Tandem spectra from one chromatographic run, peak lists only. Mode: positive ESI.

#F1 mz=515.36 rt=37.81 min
strong (>30%): 285.2585
medium (5-30%): 147.1095 157.1228 158.9338 171.0633 181.1283 185.0591 187.1116 211.1428 213.2162
weak (<5%): 143.0792 145.0141 161.2003 169.1201 173.1001 194.9695 199.1306 209.1023 225.2673 227.1553 231.2213 269.0242 286.2923 287.2881 313.3537 339.3107

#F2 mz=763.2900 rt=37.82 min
strong (>30%): 563.3696
medium (5-30%): 305.1706 561.3657 562.5641 564.4557
weak (<5%): 306.2889

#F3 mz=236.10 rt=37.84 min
strong (>30%): 99.9927 144.0751
medium (5-30%): 74.9304 86.9626 128.9587 145.1770 159.0268
weak (<5%): 85.1105 141.0346

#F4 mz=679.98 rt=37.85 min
strong (>30%): 478.4352 623.4097 660.7125 661.4653 662.3612
medium (5-30%): 479.4047 480.0698 535.3563 540.3619 542.6319 544.3010 567.2694 605.3827 606.6268 610.6089 619.0281 620.1608 621.4354 622.7250 624.3819 634.0471 635.3923 642.1559 643.0765 646.6722 648.3353 663.3691 669.2943

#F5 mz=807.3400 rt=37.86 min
strong (>30%): 359.2297 607.4120
medium (5-30%): 608.4360 744.7175 745.3812
weak (<5%): 361.3395 621.4054

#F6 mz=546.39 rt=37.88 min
strong (>30%): 236.0608 528.3605 529.3251
medium (5-30%): 237.0346 290.1807 370.2294 425.2391 442.3323
weak (<5%): 410.3707

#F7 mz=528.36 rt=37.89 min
strong (>30%): 200.1191 425.2579
medium (5-30%): 426.2920 469.2299
weak (<5%): 153.0008 154.9387 162.1279 164.8214 168.9581 209.9768 211.1503 238.8727

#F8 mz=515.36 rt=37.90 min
strong (>30%): 285.2611
medium (5-30%): 143.0659 147.1009 157.0670 159.0222 161.1250 171.0875 173.0967 185.1237 211.0663 213.1440 227.1729 231.2305 251.1928 269.2546 287.3528
weak (<5%): 140.9892 145.0712 152.9989 167.0367 183.1548 189.0491 195.1769 199.0834 201.2589 209.1460 283.0983 441.3829

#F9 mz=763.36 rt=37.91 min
strong (>30%): 563.3868
medium (5-30%): 305.2137 306.2249 561.3363 562.5558 564.4185

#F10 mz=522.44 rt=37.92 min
strong (>30%): 236.1164 504.3591
medium (5-30%): 237.1791 290.1671 503.3468 505.3643
weak (<5%): 144.0567 203.0697

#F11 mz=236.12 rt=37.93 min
strong (>30%): 144.0529
medium (5-30%): 100.0592 102.9534 128.9391 145.1905

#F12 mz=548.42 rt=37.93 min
strong (>30%): 236.0942 237.0940 529.3555 530.3356
medium (5-30%): 531.2964
weak (<5%): 238.2188 291.1523 371.1788 411.2907

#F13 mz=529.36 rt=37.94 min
strong (>30%): 200.1979 201.0671 426.2586
medium (5-30%): 158.1585 185.1105 195.8611 212.1050 224.1270 425.2900 427.1361 470.3403 502.0718
weak (<5%): 151.1915 299.0333 375.2792 381.3733

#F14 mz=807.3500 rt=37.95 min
strong (>30%): 359.2240 607.4084
medium (5-30%): 608.4092 744.6240 745.3353
weak (<5%): 341.1978 361.2976 621.4418

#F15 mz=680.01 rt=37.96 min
strong (>30%): 623.3911 660.6080 661.3817 662.3449
medium (5-30%): 446.2860 477.3074 478.3317 479.3561 540.4368 544.5074 554.9167 567.2150 568.4612 575.9494 606.3843 612.0427 619.1044 620.1953 621.4313 622.6660 624.3281 642.3614 644.0901 646.9402 648.3546 652.5518 663.3771 678.4621

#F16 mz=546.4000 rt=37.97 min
strong (>30%): 236.0813 528.3725 529.3882
medium (5-30%): 237.2121 290.1761 370.2605
weak (<5%): 410.1691 425.2189 442.2544

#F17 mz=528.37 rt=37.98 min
strong (>30%): 200.1372 425.2650 426.3252
medium (5-30%): 155.1976 162.1689 326.1158 469.5062
weak (<5%): 187.2274 192.9149 200.9176 252.9169 424.2913 467.9575

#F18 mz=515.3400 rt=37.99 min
strong (>30%): 285.1707
medium (5-30%): 147.0481 156.9960 159.1224 169.0322 171.0997 173.0384 185.1433 187.1186 211.0882 213.1972 227.0219 229.2406 269.1638
weak (<5%): 143.0807 145.0876 161.0922 167.0431 181.1423 199.0623 225.1100 231.1566 241.0621 287.2603

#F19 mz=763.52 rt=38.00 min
strong (>30%): 563.3837 564.3420
medium (5-30%): 305.1796 562.5345
weak (<5%): 306.2869 561.3207

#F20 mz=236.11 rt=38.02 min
strong (>30%): 144.1089
medium (5-30%): 75.0367 85.0089 86.9703 100.0324 103.0444 129.0752 145.1388 158.9887
weak (<5%): 140.9866

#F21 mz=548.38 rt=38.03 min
strong (>30%): 236.1141 237.1110 529.4069 530.4112
medium (5-30%): 475.0781
weak (<5%): 238.2191 290.3153 291.0922 371.2678 426.3088

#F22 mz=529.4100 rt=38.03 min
strong (>30%): 200.1476 426.3376
medium (5-30%): 158.1338 158.9579 160.9890 201.0822 202.0406 213.1533 425.3280 427.2841 470.2584 484.2850
weak (<5%): 144.1522 163.1441 198.1263 199.1965 223.2597 239.2926 254.1729 259.2525 263.1045 404.2826

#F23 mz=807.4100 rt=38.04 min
strong (>30%): 359.2095 607.3643
medium (5-30%): 608.4059 744.7303 745.3652
weak (<5%): 341.2114 361.2661 621.4688

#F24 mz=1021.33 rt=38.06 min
strong (>30%): 343.0592 353.1953 397.3842 441.4001 443.2571 529.3177 573.1788 667.0789 676.5447 705.5183 826.9573 882.8311 988.1177
medium (5-30%): 299.1751 379.0518 537.3164 589.7661 591.3361 660.6693 661.4957 742.1806 748.8605 757.3597 782.6620 783.3922 837.2428 872.7867 977.6379

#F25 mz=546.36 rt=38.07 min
strong (>30%): 236.1829 528.3344
medium (5-30%): 237.1797 290.2383 370.1548 529.4527
weak (<5%): 218.1270 398.3542 410.3193 425.3688

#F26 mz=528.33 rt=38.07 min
strong (>30%): 200.0526 425.3102
medium (5-30%): 155.0246 159.0681 161.9874 195.1160 352.3694 426.3675 469.3358
weak (<5%): 144.1297 167.0926 197.0822 269.3138 279.1942 403.2228

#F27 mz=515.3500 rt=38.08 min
strong (>30%): 285.2668
medium (5-30%): 144.9630 157.0081 159.0710 171.0746 185.1393 211.0916 213.1499 227.0701 287.2676
weak (<5%): 142.9940 147.0784 161.0090 166.9548 168.9462 173.1383 175.2145 183.0738 187.1917 199.1618 209.1611 231.1047

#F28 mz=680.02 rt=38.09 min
strong (>30%): 478.3445 623.2059 660.4520 661.3779 662.4697 663.5194 678.3983
medium (5-30%): 308.9831 413.3802 477.2125 479.3646 482.3005 540.3940 541.2445 544.4279 558.5421 567.1548 575.4753 577.3328 610.5640 618.3117 620.7997 624.3685 635.1042 642.5117 643.6187 644.9885 648.3507

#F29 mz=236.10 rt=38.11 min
strong (>30%): 100.0850 144.0990
medium (5-30%): 75.0353 84.9167 86.9608 102.9021 129.0425 145.0301 158.9564
weak (<5%): 142.0770 159.8332

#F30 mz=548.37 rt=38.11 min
strong (>30%): 236.0561 529.3386
medium (5-30%): 237.1227 530.3372 531.4120
weak (<5%): 238.0537 290.0918 370.2355 371.2157 411.2680

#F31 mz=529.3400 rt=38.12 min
strong (>30%): 426.4083
medium (5-30%): 158.9777 168.2000 200.2133 201.0897 240.2064 427.4205 434.2881 470.3304
weak (<5%): 195.0498 265.3147 512.5551

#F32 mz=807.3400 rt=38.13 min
strong (>30%): 359.2142 607.3857
medium (5-30%): 608.3897 744.6743 745.3315
weak (<5%): 341.2993 361.3006 621.3663

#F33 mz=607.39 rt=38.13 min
strong (>30%): 359.2739
medium (5-30%): 303.2040 341.2773 361.3389
weak (<5%): 261.2275

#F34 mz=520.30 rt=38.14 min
strong (>30%): 236.0913 502.2841
medium (5-30%): 237.1124 290.1805 406.2611 417.4003 503.2756
weak (<5%): 144.0809 200.1825 221.1070 384.3148 419.3956 442.0368 461.0474

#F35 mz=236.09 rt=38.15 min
strong (>30%): 144.0775
medium (5-30%): 84.9878 87.0424 100.0900 141.1337 158.9154
weak (<5%): 104.8571

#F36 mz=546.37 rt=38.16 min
strong (>30%): 236.0865 528.3763 529.4447
medium (5-30%): 237.1662 290.0967 370.2936
weak (<5%): 410.1305 442.4492

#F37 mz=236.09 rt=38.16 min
strong (>30%): 100.0683 144.0720
medium (5-30%): 74.9406 84.9837 87.0608 129.0989 158.9882
weak (<5%): 68.8969 141.0289

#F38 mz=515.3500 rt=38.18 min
strong (>30%): 285.2154
medium (5-30%): 144.9630 157.0896 159.0688 161.0045 171.1411 173.0220 185.0326 199.1170 211.0986 213.1383 227.1871 231.2180 269.2088
weak (<5%): 141.0036 143.1142 147.0509 169.0999 181.1221 195.0972 208.9982 229.0967 286.2578 287.1995 313.2095

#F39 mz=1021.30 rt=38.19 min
strong (>30%): 343.1128 353.1941 397.0125 811.2200 933.2485 977.2548 988.9929 989.8586
medium (5-30%): 299.1849 386.8531 485.1985 529.1965 537.4602 581.3115 607.0339 617.2834 651.1403 669.3381 704.9509 743.6068 767.3423 777.5281 870.9113 889.7744 912.7800 929.4881 987.7150 988.3465

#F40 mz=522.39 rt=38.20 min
strong (>30%): 236.0901 504.3698
medium (5-30%): 144.0846 237.1585 503.6590 505.3861
weak (<5%): 290.1962 512.7856

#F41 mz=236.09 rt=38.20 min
strong (>30%): 100.0707 144.0339
medium (5-30%): 86.9906 114.8516 128.9731 159.0137
weak (<5%): 85.0611 103.0549 141.0041 176.9348

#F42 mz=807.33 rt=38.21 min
strong (>30%): 359.2180 607.3691
medium (5-30%): 745.2847
weak (<5%): 361.3641 608.4095 621.4512 744.4034

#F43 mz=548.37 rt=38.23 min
strong (>30%): 236.0957 237.0828 529.3167
medium (5-30%): 530.3964 531.4389
weak (<5%): 238.0998 291.2619 371.3104 426.3403

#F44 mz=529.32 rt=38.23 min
strong (>30%): 426.3591
medium (5-30%): 191.0844 200.0255 201.2154 202.1666 300.3072 370.1331 425.6854 427.1598 470.4289 487.3958
weak (<5%): 144.0879 145.0303 154.0572 159.0376 168.8898 183.0317 194.1231 257.1118 265.2267 334.3382 432.2559 473.3504

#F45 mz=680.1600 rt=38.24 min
strong (>30%): 623.2278 660.6432 661.3666 662.5402 663.3660 678.4055
medium (5-30%): 353.1886 397.3153 478.4286 479.5109 521.2486 540.7078 541.4722 542.9468 544.1335 546.4826 577.4088 612.7617 617.3135 618.4909 619.4232 621.4455 622.4374 624.3409 635.4851 643.5464 644.3749 650.8334

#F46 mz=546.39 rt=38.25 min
strong (>30%): 236.0786 528.3159 529.4179
medium (5-30%): 237.1059 290.1827 370.1881
weak (<5%): 330.0977 410.2303 425.3179 442.3804 450.1599 476.3643

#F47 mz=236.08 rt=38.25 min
strong (>30%): 100.0412 144.0390
medium (5-30%): 75.1096 87.0091 103.0715 129.0750 158.9991 176.9395
weak (<5%): 68.8859 104.9955 209.0614

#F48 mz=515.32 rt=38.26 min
strong (>30%): 285.1989
medium (5-30%): 142.9950 156.9806 159.1411 169.0214 171.1289 173.0153 186.9845 199.0191 209.0765 211.1426 213.0946 229.1960 231.1733
weak (<5%): 147.0860 149.0760 165.0355 181.0674 185.0000 203.1868 227.2045 251.3124 283.1964 287.3254

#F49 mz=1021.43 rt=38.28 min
strong (>30%): 343.1581 353.1804 397.0812 399.1688 441.2303 529.1425 547.2418 651.0798 661.4246 706.8532 811.2872 845.6557 1003.2256
medium (5-30%): 299.1791 309.1786 337.1472 355.1430 381.0510 485.0847 607.2700 617.0709 695.3030 722.9693 783.2823 933.4643 960.2824 980.3658 1002.2277

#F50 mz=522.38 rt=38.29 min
strong (>30%): 236.0900 504.3795
medium (5-30%): 144.0496 237.1799 503.3070 505.4298 512.9217
weak (<5%): 203.2073 290.2979

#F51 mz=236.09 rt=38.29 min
strong (>30%): 100.0279 144.0536
medium (5-30%): 69.0639 75.0468 85.0157 86.8863 102.9151 129.0366
weak (<5%): 105.1028 114.0009 140.8622 159.0105

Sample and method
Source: Ostreococcus marinus
Acquired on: LTQ XL
Preparation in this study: Total lipid extracts of phytoplankton cultures analysed by LC-MS on an LTQ XL in positive ion mode.
Sample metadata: extract: total lipid extract; method: LTQ XL, positive mode
Dataset: Eukaryotic marine phytoplankton cultures total lipid extracts positive mode
MassIVE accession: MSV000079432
